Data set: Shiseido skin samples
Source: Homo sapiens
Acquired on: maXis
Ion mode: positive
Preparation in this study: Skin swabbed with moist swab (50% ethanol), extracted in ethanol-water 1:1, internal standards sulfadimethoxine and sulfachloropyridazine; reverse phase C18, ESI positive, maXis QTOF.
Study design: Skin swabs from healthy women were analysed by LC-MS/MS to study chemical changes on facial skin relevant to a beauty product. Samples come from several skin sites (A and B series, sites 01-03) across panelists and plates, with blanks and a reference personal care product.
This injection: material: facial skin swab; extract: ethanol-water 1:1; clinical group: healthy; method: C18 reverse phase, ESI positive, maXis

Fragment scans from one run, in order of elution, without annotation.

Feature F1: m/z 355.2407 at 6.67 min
Major (> 50 %) at m/z 355.238.
Moderate (15–50 %) at m/z 107.069 109.101 194.907 220.931 222.914 253.173 257.099 259.264 276.301 294.188 296.291 308.900 331.286 337.196.

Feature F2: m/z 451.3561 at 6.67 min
Major (> 50 %) at m/z 134.096 218.093 283.173 383.181 387.969 415.176.
Moderate (15–50 %) at m/z 89.057 98.074 204.117 209.010 215.146 243.155 271.191 275.172 297.233 311.062 347.216 356.208 383.362 397.170 404.322 411.152 415.245 416.220 417.271 421.121 429.090 429.160 429.763 433.188 433.206 435.003 446.224.
Minor (≤ 15 %) at m/z 127.968 293.169 419.015.

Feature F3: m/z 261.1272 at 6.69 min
Major (> 50 %) at m/z 261.129.
Minor (≤ 15 %) at m/z 97.101 110.076 152.946 202.059.

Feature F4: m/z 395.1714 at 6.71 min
Major (> 50 %) at m/z 395.175.
Moderate (15–50 %) at m/z 128.150 195.138 251.165 253.175 269.172 287.189 289.203 289.952 297.207 315.219 327.339 333.229 334.237 356.015 365.019 379.205 379.305 393.210 393.263.
Minor (≤ 15 %) at m/z 287.220 298.201 310.867 310.913 316.189 316.733 327.895 349.338 377.173 377.284.

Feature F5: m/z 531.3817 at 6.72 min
Major (> 50 %) at m/z 531.386.
Minor (≤ 15 %) at m/z 89.061 164.151 227.151 253.116 255.232 270.209 274.879 281.247 283.263 297.287 311.199 320.916 323.097 328.197 328.849 333.075 336.205 363.298 366.861 404.211 419.849 424.271 444.843 480.276 483.284 483.521 491.247 491.755 507.527 512.757 514.281 518.488 519.010 522.331 522.839.

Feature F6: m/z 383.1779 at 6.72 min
Major (> 50 %) at m/z 383.183.
Moderate (15–50 %) at m/z 233.071 324.332 336.139 354.096.
Minor (≤ 15 %) at m/z 133.087 142.941 200.793 270.816 321.114 324.979 365.222.

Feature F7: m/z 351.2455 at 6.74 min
Major (> 50 %) at m/z 351.249.
Moderate (15–50 %) at m/z 349.185.
Minor (≤ 15 %) at m/z 209.127 263.187 264.081 268.048 310.127 310.175 331.292 334.304 336.198.

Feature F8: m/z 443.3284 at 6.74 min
Major (> 50 %) at m/z 86.101 89.056 113.130 161.061 178.108 213.109 259.032 271.242 303.147 323.109 333.173 365.316 401.363 413.062 425.001 428.848 441.293.
Moderate (15–50 %) at m/z 109.066 137.058 272.242 287.101 297.185 315.106 322.258 325.331 346.216 383.176 384.382 385.344 388.680 404.234 413.106 430.091 441.363.
Minor (≤ 15 %) at m/z 171.159.

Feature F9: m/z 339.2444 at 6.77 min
Major (> 50 %) at m/z 339.248.
Minor (≤ 15 %) at m/z 185.034 191.027 215.070 253.027 263.212 279.247 296.299 307.095 320.237 321.170 322.905 325.212 329.175 337.112 337.203.

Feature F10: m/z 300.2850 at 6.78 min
Major (> 50 %) at m/z 283.274.
Moderate (15–50 %) at m/z 81.068 109.102 113.131 169.016 175.151 239.221 282.270 283.172 283.917 284.255.
Minor (≤ 15 %) at m/z 152.997 194.044.

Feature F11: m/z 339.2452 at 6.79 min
Major (> 50 %) at m/z 339.249.
Moderate (15–50 %) at m/z 107.047 131.071 185.024 310.911.
Minor (≤ 15 %) at m/z 172.118 187.078 219.033 263.164 265.118 293.172 310.178 314.700 337.334.

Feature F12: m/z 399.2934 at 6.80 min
Major (> 50 %) at m/z 339.264.
Moderate (15–50 %) at m/z 340.268.

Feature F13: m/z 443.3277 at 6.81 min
Major (> 50 %) at m/z 443.332.
Moderate (15–50 %) at m/z 441.296.
Minor (≤ 15 %) at m/z 97.100 108.083 109.099 121.099 154.106 161.131 174.141 255.227 263.051 298.309 312.972 378.280 381.849 382.713 394.853 402.850 410.240 423.219 423.285 426.308 433.986 438.262 440.825.

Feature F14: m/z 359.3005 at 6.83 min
Major (> 50 %) at m/z 299.272 359.306.
Moderate (15–50 %) at m/z 109.101 136.120 139.127 149.131 150.134 163.147 179.159 185.023 191.175 203.177 215.179 217.206 252.934 261.038 285.852 288.919 299.301 308.917 311.122 311.149 316.290 340.232 343.175 343.283.
Minor (≤ 15 %) at m/z 148.903 204.102 207.062 220.930 263.209 317.196 343.033.

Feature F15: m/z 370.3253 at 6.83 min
Major (> 50 %) at m/z 370.326.
Moderate (15–50 %) at m/z 95.048 324.324 332.921 350.363 361.167.
Minor (≤ 15 %) at m/z 106.086 215.961 314.877 323.221 324.362 331.845 368.237.

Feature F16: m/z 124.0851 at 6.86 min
Major (> 50 %) at m/z 124.083.
Moderate (15–50 %) at m/z 123.091.

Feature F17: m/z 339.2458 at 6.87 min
Major (> 50 %) at m/z 339.248.
Minor (≤ 15 %) at m/z 173.134 185.045 195.864 211.086 221.116 279.160 297.166 298.278 298.909 303.044 304.189 305.326 308.915 315.185 317.137 319.377 321.231 337.111 337.207.

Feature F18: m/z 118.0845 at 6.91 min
Major (> 50 %) at m/z 118.085.
Moderate (15–50 %) at m/z 91.054.

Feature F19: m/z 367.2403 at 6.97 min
Major (> 50 %) at m/z 367.244.
Minor (≤ 15 %) at m/z 144.859 157.050 170.991 187.008 190.004 190.028 233.052 255.105 303.875 319.147 321.111 321.164 324.322 326.219 329.830 333.800 337.175 339.160 344.356 364.169 365.151 365.264.

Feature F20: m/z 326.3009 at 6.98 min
Major (> 50 %) at m/z 303.182 326.301.
Moderate (15–50 %) at m/z 193.944 253.180 257.022 259.122 261.170 267.161 269.155 285.179 308.290 321.191.
Minor (≤ 15 %) at m/z 197.092 309.273.

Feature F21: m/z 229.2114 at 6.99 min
Major (> 50 %) at m/z 127.110 167.146 192.909 210.123.
Moderate (15–50 %) at m/z 193.992 206.990.

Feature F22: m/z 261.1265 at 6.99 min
Major (> 50 %) at m/z 261.130.
Minor (≤ 15 %) at m/z 231.081 238.912 243.913.

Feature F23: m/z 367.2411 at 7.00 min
Major (> 50 %) at m/z 365.263.
Moderate (15–50 %) at m/z 233.111 367.246.
Minor (≤ 15 %) at m/z 173.939 269.100 285.129 303.182 339.166 344.179 345.891 362.191.

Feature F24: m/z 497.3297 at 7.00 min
Major (> 50 %) at m/z 256.232 357.133 479.337.
Moderate (15–50 %) at m/z 95.048 196.914 210.118 245.151 256.178 257.233 269.243 281.245 303.180 311.302 325.199 351.195 371.000 372.349 378.411 397.301 408.984 427.308 449.160 453.189 453.320 459.827 463.792 465.514 472.177 477.129 483.186 490.199 495.270 495.335 495.369.
Minor (≤ 15 %) at m/z 293.142 382.000.

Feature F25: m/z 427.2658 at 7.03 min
Major (> 50 %) at m/z 347.317.
Moderate (15–50 %) at m/z 151.096 348.319.
Minor (≤ 15 %) at m/z 89.067 133.085 152.108 189.041 197.221 231.053 237.166 242.913 277.151 297.238 315.071 325.322 337.902 349.300 374.255 399.234.

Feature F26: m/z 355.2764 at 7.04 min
Major (> 50 %) at m/z 355.279.
Moderate (15–50 %) at m/z 331.302 350.317.
Minor (≤ 15 %) at m/z 148.120 246.841 247.075 251.072 263.243 284.922 288.914 292.277 297.272 308.905 337.264 338.201 349.316.

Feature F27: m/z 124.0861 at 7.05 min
Major (> 50 %) at m/z 124.085.
Minor (≤ 15 %) at m/z 99.891 106.997.

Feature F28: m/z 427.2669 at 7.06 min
Major (> 50 %) at m/z 347.314.
Moderate (15–50 %) at m/z 89.061 151.094 348.332.
Minor (≤ 15 %) at m/z 127.143 225.077 241.246 271.052 284.847 290.199 301.282 327.209 332.853 347.276 349.274 349.318 356.211 369.878 379.850 381.349 391.276 396.238 405.736 425.289 425.347.

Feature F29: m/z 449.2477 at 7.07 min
Major (> 50 %) at m/z 369.296.
Moderate (15–50 %) at m/z 370.299.
Minor (≤ 15 %) at m/z 149.020 211.060 290.908 371.305 449.248.

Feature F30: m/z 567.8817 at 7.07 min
Major (> 50 %) at m/z 133.084 233.071 283.266 509.244.
Moderate (15–50 %) at m/z 81.068 155.179 161.111 175.079 177.111 195.122 238.173 283.175 287.145 289.141 311.295 327.204 336.290 352.247 395.935 442.190 442.926 516.812 525.283 533.330 543.370 548.504 553.397 559.378.

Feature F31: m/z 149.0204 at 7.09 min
Major (> 50 %) at m/z 149.022.
Moderate (15–50 %) at m/z 148.086 148.956 149.088.

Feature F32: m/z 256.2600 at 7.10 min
Major (> 50 %) at m/z 256.261.
Minor (≤ 15 %) at m/z 102.110 116.968 124.929 153.123 167.140 190.003 195.173 212.236 213.015 214.041 219.206 231.020 237.220 239.150 252.828.

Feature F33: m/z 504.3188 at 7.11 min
Major (> 50 %) at m/z 89.059 113.131 174.026 222.143 269.224 272.103 286.212 377.217 483.347 494.318 501.335 501.375 501.837 502.335 502.384.
Moderate (15–50 %) at m/z 125.130 177.109 199.075 209.127 219.934 227.071 276.156 289.151 325.269 351.192 375.201 400.301 419.247 427.302 438.141 473.086.

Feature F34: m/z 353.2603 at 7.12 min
Major (> 50 %) at m/z 167.071 219.030 293.187 308.905 327.661 329.200 329.376 331.322 337.218.
Moderate (15–50 %) at m/z 110.096 199.021 215.057 281.894 311.134 329.157 333.303.
Minor (≤ 15 %) at m/z 290.891 313.219.

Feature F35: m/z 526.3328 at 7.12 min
Major (> 50 %) at m/z 177.109 526.338.
Moderate (15–50 %) at m/z 133.089 147.100 167.181 176.142 195.012 197.216 212.922 221.029 230.970 234.893 258.255 269.065 269.248 275.896 276.841 283.178 283.261 306.853 309.284 311.285 321.162 339.143 439.782 447.259 450.137 463.240 465.211 481.259 489.226 523.183 523.641 524.314 524.377.

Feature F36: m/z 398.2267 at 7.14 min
Major (> 50 %) at m/z 398.228.
Moderate (15–50 %) at m/z 86.105 136.920 149.018 175.141 208.081 240.101 250.091 258.963 266.078 268.097 291.894 296.132 299.187 311.188.
Minor (≤ 15 %) at m/z 101.057 149.128 159.115 171.051 224.073 269.104 281.110 284.087 285.100 293.182 305.224 308.012 308.882 380.863 396.292 396.334 396.368.

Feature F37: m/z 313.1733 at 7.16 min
Major (> 50 %) at m/z 187.142 219.062 239.101 255.873 272.879 311.189.
Moderate (15–50 %) at m/z 102.946.

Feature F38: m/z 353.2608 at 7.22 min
Major (> 50 %) at m/z 353.265.
Minor (≤ 15 %) at m/z 195.062 208.931 233.066 235.081 273.175 281.162 295.149 300.794 303.195 307.116 311.193 313.185 313.298 315.213 317.207 329.198 330.198 331.292 332.299 335.119 347.184 349.804 351.192.

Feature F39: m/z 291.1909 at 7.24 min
Major (> 50 %) at m/z 161.058 179.069.
Moderate (15–50 %) at m/z 133.064.
Minor (≤ 15 %) at m/z 148.076 162.057 162.080 184.888 224.926 291.189.

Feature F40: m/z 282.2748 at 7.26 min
Major (> 50 %) at m/z 100.077 135.117 142.123 170.152 184.174 206.188 212.194 224.908 247.240 265.246.
Moderate (15–50 %) at m/z 235.939 244.255 277.139.
